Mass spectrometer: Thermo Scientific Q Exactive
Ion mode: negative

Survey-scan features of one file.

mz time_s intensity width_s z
140.964 713 9.2e4 40 -
114.056 713 8.1e4 18 -
120.987 715 6.4e4 24 -
74.016 715 5.4e4 42 -
367.028 715 5.2e4 20 -
377.130 715 5.0e4 11 -
244.113 716 3.1e5 24 -
141.071 716 9.2e4 38 -
116.033 716 8.4e4 13 -
135.971 716 7.6e4 113 -
283.998 716 4.5e4 14 -
184.995 718 1.0e5 14 -
392.141 718 4.9e4 9 -
186.104 718 4.6e4 70 -
106.041 722 2.3e5 45 -
116.973 723 6.5e4 49 -
160.025 726 5.6e4 16 -
102.970 726 4.6e4 19 -
381.107 726 3.7e4 19 -
162.068 733 5.9e4 13 -
285.121 733 5.6e4 13 -
261.067 733 4.0e4 31 -
368.127 733 3.7e4 12 -
94.951 735 5.9e4 27 -
202.049 738 4.3e4 60 -
99.009 739 4.2e4 16 -
95.010 741 6.0e4 13 -
130.134 742 9.6e4 32 -
176.984 744 8.1e4 59 -
94.005 744 7.4e4 70 -
123.989 744 5.4e4 61 -
115.051 745 2.0e5 7 -
144.975 748 7.2e4 47 -
141.071 753 7.6e4 10 -
96.977 754 1.3e5 78 -
94.951 754 6.0e4 44 -
101.981 754 4.2e4 47 -
173.957 756 4.4e4 63 -
188.939 759 1.6e5 46 -
112.937 759 5.9e4 10 -
310.935 760 4.6e4 41 -
193.035 760 4.5e4 12 -
182.989 760 4.1e4 59 -
181.010 762 3.6e5 51 -
141.070 762 9.0e4 12 -
143.991 762 8.2e4 49 -
116.112 762 5.7e4 27 -
334.897 762 4.1e4 37 -
272.922 762 3.9e4 40 -
294.904 763 6.9e4 38 -
204.913 763 4.9e4 40 -
328.985 763 4.5e4 50 -
244.906 763 4.3e4 37 -
162.960 765 2.7e5 49 -
228.932 765 2.0e5 38 -
100.986 765 9.7e4 59 -
206.950 765 4.1e4 28 -
268.925 765 3.8e4 37 -
204.971 766 2.7e5 46 -
246.981 766 1.4e5 51 -
270.943 766 1.1e5 41 -
198.954 766 5.1e4 44 -
280.957 766 3.8e4 35 -
154.947 767 2.9e5 69 -
286.974 767 7.3e4 50 -
223.020 769 1.1e5 80 -
232.979 769 5.4e4 71 -
208.935 772 2.6e5 6 -
116.973 772 2.0e5 6 -
176.010 772 1.7e5 4 -
232.925 772 5.0e4 16 -
88.040 773 1.8e5 20 -
165.042 773 9.7e4 7 -
100.040 773 3.9e4 16 -
118.010 775 3.9e5 6 -
245.997 775 1.2e5 16 -
246.042 775 1.0e5 14 -
140.963 775 8.9e4 9 -
262.029 775 4.8e4 13 -
186.021 775 4.2e4 14 -
350.123 775 4.0e4 14 -
118.092 776 4.3e5 4 -
272.108 776 2.0e5 11 -
282.057 776 7.1e4 11 -
202.033 778 1.9e5 14 -
168.028 778 1.5e5 10 -
305.079 778 1.2e5 11 -
303.055 778 1.0e5 13 -
287.086 778 7.6e4 9 -
249.016 778 5.8e4 10 -
275.056 778 4.8e4 11 -
250.031 778 4.5e4 9 -
128.035 779 3.8e5 53 -
158.043 779 3.2e5 14 -
102.056 779 2.6e5 13 -
281.073 779 2.5e5 11 1
293.029 779 1.0e5 13 -
309.068 779 8.9e4 9 -
400.132 779 7.7e4 9 -
89.926 779 7.7e4 17 -
174.008 779 7.5e4 14 -
216.019 779 6.6e4 23 -
236.971 779 6.2e4 77 -
296.009 779 5.3e4 23 -
235.987 779 5.1e4 21 -
168.030 779 4.0e4 91 -
293.016 779 3.7e4 9 -
123.902 780 3.2e5 39 -
222.036 780 2.2e5 13 -
294.013 780 1.8e5 14 -
196.994 780 1.3e5 67 -
125.899 780 1.1e5 21 -
140.033 780 7.8e4 14 -
353.050 780 7.1e4 14 -
303.131 780 7.1e4 11 -
422.114 780 6.2e4 10 -
295.024 780 4.0e4 11 -
221.031 780 3.7e4 13 -
292.016 782 3.3e5 11 -
462.115 782 2.4e5 6 -
125.900 782 1.5e5 37 -
197.568 782 1.5e5 7 2
233.992 782 1.2e5 21 -
180.051 782 1.0e5 13 -
141.070 782 8.9e4 14 -
130.134 782 7.9e4 14 -
334.064 782 7.7e4 11 -
276.040 782 5.8e4 18 -
242.098 783 1.3e5 21 -
147.030 783 1.1e5 10 -
130.040 783 8.5e4 20 -
99.009 783 5.0e4 21 -
162.020 783 4.2e4 80 -
192.911 785 3.3e5 7 -
165.019 785 1.9e5 48 -
285.002 785 1.6e5 14 -
259.982 785 1.2e5 4 -
273.883 785 1.1e5 7 -
379.041 785 9.6e4 7 -
203.056 785 8.4e4 4 -
127.897 785 5.8e4 17 -
205.072 785 5.2e4 16 -
191.056 785 4.5e4 50 -
157.051 785 4.4e4 78 -
155.071 785 4.2e4 200 -
138.971 786 9.3e4 16 -
180.942 786 4.3e4 10 -
110.025 786 4.2e4 55 -
195.927 788 4.1e5 6 -
314.877 788 2.2e5 9 -
245.097 788 2.0e5 52 -
176.917 788 2.0e5 6 -
98.924 788 1.2e5 6 -
180.883 788 9.4e4 6 -
125.036 788 4.5e4 227 -
116.934 788 4.3e4 39 -
178.963 789 4.2e5 10 -
260.840 789 3.3e5 6 -
261.835 789 1.9e5 6 -
257.845 789 1.3e5 6 -
98.987 789 1.1e5 7 -
132.900 789 8.8e4 16 -
143.916 789 8.7e4 17 -
122.022 789 7.4e4 21 -
434.826 789 7.4e4 6 -
137.892 789 7.0e4 16 -
292.895 789 6.3e4 6 -
178.951 789 5.4e4 7 -
136.953 789 5.3e4 11 -
136.893 789 5.2e4 13 -
120.938 789 4.8e4 11 -
271.938 789 4.4e4 6 -
152.918 789 3.8e4 10 -
218.905 790 2.0e5 10 -
197.885 790 1.9e5 7 -
456.808 790 1.8e5 10 -
492.880 790 1.2e5 10 -
320.828 790 1.1e5 9 -
175.937 790 1.1e5 7 -
141.070 790 1.0e5 63 -
130.135 790 9.4e4 37 -
318.827 790 8.5e4 7 -
232.883 790 8.2e4 9 -
612.829 790 7.7e4 7 -
116.112 790 6.9e4 37 -
338.855 790 6.3e4 10 -
254.949 790 6.2e4 7 -
198.884 790 4.9e4 6 -
352.833 790 4.6e4 7 -
101.024 792 3.3e5 459 -
270.925 792 3.1e5 6 -
343.898 792 2.1e5 4 -
238.891 792 2.0e5 11 -
283.044 792 1.9e5 10 -
341.897 792 1.6e5 7 -
358.841 792 1.5e5 9 -
357.950 792 1.4e5 7 -
88.040 792 1.3e5 97 -
253.915 792 1.3e5 4 -
294.831 792 1.2e5 9 -
158.939 792 9.5e4 29 -
478.790 792 9.2e4 10 -
317.828 792 7.9e4 7 -
254.911 792 7.7e4 9 -
576.758 792 6.1e4 7 -
314.830 792 5.8e4 6 -
136.040 792 4.6e4 120 -
330.892 792 4.2e4 6 -
319.828 792 4.2e4 7 -
316.827 792 4.1e4 6 -
196.903 793 2.7e5 10 -
285.002 793 2.5e5 9 -
216.854 793 2.1e5 7 -
155.976 793 2.1e5 6 -
273.883 793 2.0e5 7 -
135.895 793 1.9e5 17 -
88.988 793 1.8e5 14 -
260.873 793 1.5e5 9 -
161.914 793 1.4e5 7 -
196.905 793 1.3e5 14 -
259.982 793 1.2e5 10 -
237.953 793 1.1e5 13 -
218.942 793 9.1e4 9 -
218.006 793 7.6e4 65 -
176.895 793 7.2e4 10 -
189.041 793 6.8e4 9 -
177.903 793 6.6e4 9 -
379.932 793 5.8e4 10 -
274.880 793 5.5e4 10 -
270.889 793 5.3e4 6 -
95.976 793 5.2e4 13 -
234.959 793 4.5e4 13 -
316.890 793 4.3e4 7 -
217.854 793 4.2e4 9 -
217.976 795 3.3e5 6 -
133.014 795 2.7e5 40 -
173.986 795 2.1e5 6 -
200.945 795 2.1e5 16 -
118.010 795 2.0e5 17 -
116.921 795 1.9e5 13 -
166.015 795 1.8e5 22 -
100.934 795 1.6e5 6 -
132.923 795 1.3e5 10 -
122.025 795 8.6e4 37 -
100.926 795 6.9e4 16 -
129.019 795 5.7e4 32 -
401.023 795 5.0e4 7 -
341.986 795 4.9e4 7 -
122.072 795 3.9e4 14 -
106.041 796 1.6e5 6 -
127.051 796 1.1e5 10 -
140.963 796 1.1e5 35 -
130.040 796 9.1e4 24 -
214.039 796 4.8e4 7 -
304.135 798 2.7e5 11 -
259.091 798 2.3e5 9 -
292.017 798 1.6e5 16 -
156.028 798 1.0e5 11 -
222.036 798 8.8e4 13 -
195.089 798 7.9e4 6 -
249.987 798 6.2e4 11 -
167.044 798 6.0e4 9 -
245.997 798 5.8e4 11 -
227.065 798 5.8e4 9 -
185.082 798 5.2e4 284 -
282.949 798 4.7e4 7 -
281.073 798 3.9e4 9 -
286.102 798 3.8e4 6 -
234.976 799 1.6e5 117 -
203.029 799 1.4e5 16 -
96.930 799 7.8e4 10 -
221.053 799 6.5e4 19 -
175.061 799 4.8e4 27 -
133.051 799 4.7e4 36 -
334.178 799 4.3e4 11 -
143.071 800 1.9e5 375 -
118.092 800 1.6e5 10 -
223.985 802 1.3e5 17 -
74.045 802 9.3e4 14 -
245.967 802 5.9e4 19 -
127.015 803 1.2e5 333 -
267.058 803 5.5e4 12 -
159.086 803 5.3e4 89 -
186.038 805 4.1e5 20 1
245.076 805 4.1e5 16 1
159.971 805 7.1e4 20 -
92.975 805 6.1e4 91 -
166.036 805 5.3e4 13 -
202.004 805 4.9e4 14 -
115.004 805 4.3e4 63 -
112.041 805 4.1e4 97 -
219.976 805 3.8e4 16 -
290.119 806 3.9e5 14 -
189.013 806 3.6e5 16 -
253.042 806 9.2e4 13 -
105.032 806 6.5e4 14 -
191.069 806 4.7e4 9 -
159.993 806 4.3e4 16 -
278.001 808 3.6e5 19 -
144.028 808 1.9e5 22 -
208.020 808 1.8e5 17 -
116.035 808 8.5e4 24 -
279.998 808 6.3e4 13 -
320.048 808 6.2e4 19 -
275.024 808 5.7e4 14 -
102.020 808 5.0e4 49 -
268.042 808 4.8e4 17 -
248.013 808 4.1e4 26 -
214.049 809 3.8e5 7 -
103.040 809 2.5e5 304 -
132.982 809 2.2e5 46 -
162.893 809 2.1e5 37 -
300.193 809 1.4e5 17 1
238.870 809 1.3e5 33 -
231.982 809 1.0e5 26 -
161.894 809 8.4e4 20 -
158.893 809 8.1e4 39 -
188.018 809 8.1e4 27 -
236.871 809 7.8e4 23 -
242.873 809 7.6e4 36 -
239.872 809 7.2e4 35 -
202.026 809 6.7e4 75 -
333.060 809 5.3e4 6 -
90.971 810 1.6e5 46 -
160.893 810 1.5e5 19 -
156.895 810 1.5e5 22 -
237.871 810 1.4e5 19 -
159.894 810 1.3e5 34 -
130.034 810 6.4e4 144 -
346.056 810 6.1e4 14 -
130.051 810 4.3e4 94 -
242.080 812 1.7e5 7 -
316.117 813 4.1e5 7 -
240.871 813 2.1e5 32 -
164.895 813 9.0e4 20 -
203.023 813 8.3e4 71 -
171.006 813 5.8e4 10 -
203.961 813 5.6e4 22 -
159.103 813 4.0e4 166 -
256.996 813 3.7e4 33 -
114.934 815 4.0e5 19 -
234.872 815 1.4e5 19 -
314.931 815 1.2e5 19 -
104.070 815 7.5e4 19 -
226.103 815 5.7e4 136 -
195.051 815 4.0e4 60 -
118.927 816 2.4e5 16 -
194.992 816 7.9e4 20 -
407.090 816 7.4e4 12 -
116.969 819 8.2e4 13 -
141.071 819 6.2e4 17 -
130.135 819 5.3e4 17 -
116.112 819 3.7e4 17 -
165.050 825 4.8e4 313 -
366.963 826 4.2e4 17 -
132.030 826 4.2e4 43 -
300.991 828 7.3e4 30 -
343.002 828 5.7e4 28 -
161.046 829 4.3e5 10 -
278.982 829 2.3e5 9 -
284.099 829 2.1e5 9 1
298.115 829 1.1e5 9 -
215.033 829 1.1e5 7 -
125.024 829 9.9e4 9 -
261.059 829 9.3e4 9 -
201.038 829 6.9e4 9 -
283.030 829 4.9e4 9 -
97.029 829 4.0e4 28 -
120.012 831 8.9e4 25 -
286.178 831 8.5e4 12 -
99.009 831 7.8e4 55 -
354.958 832 7.4e4 22 -
615.156 835 4.5e4 12 -
229.094 836 3.4e5 12 -
593.173 836 4.1e4 9 -
391.123 836 4.1e4 10 -
352.146 838 3.4e5 10 -
118.041 838 2.7e5 186 -
415.142 838 2.4e5 10 -
96.977 838 1.9e5 27 -
435.153 838 1.7e5 12 -
335.139 838 1.5e5 10 -
412.168 838 1.5e5 12 -
389.126 838 1.3e5 13 -
458.192 838 1.1e5 12 -
375.132 838 8.1e4 12 -
472.208 838 6.0e4 13 -
471.085 838 5.7e4 12 -
495.174 838 5.1e4 13 -
311.097 838 4.4e4 12 -
355.154 838 3.9e4 12 -
418.150 838 3.9e4 10 -
291.122 838 3.7e4 10 -
95.010 839 9.8e4 28 -
251.076 839 5.2e4 12 -
86.025 841 6.6e4 296 -
94.951 842 9.3e4 20 -
116.035 842 5.8e4 43 -
106.041 844 3.6e5 21 1
156.999 851 1.0e5 44 -
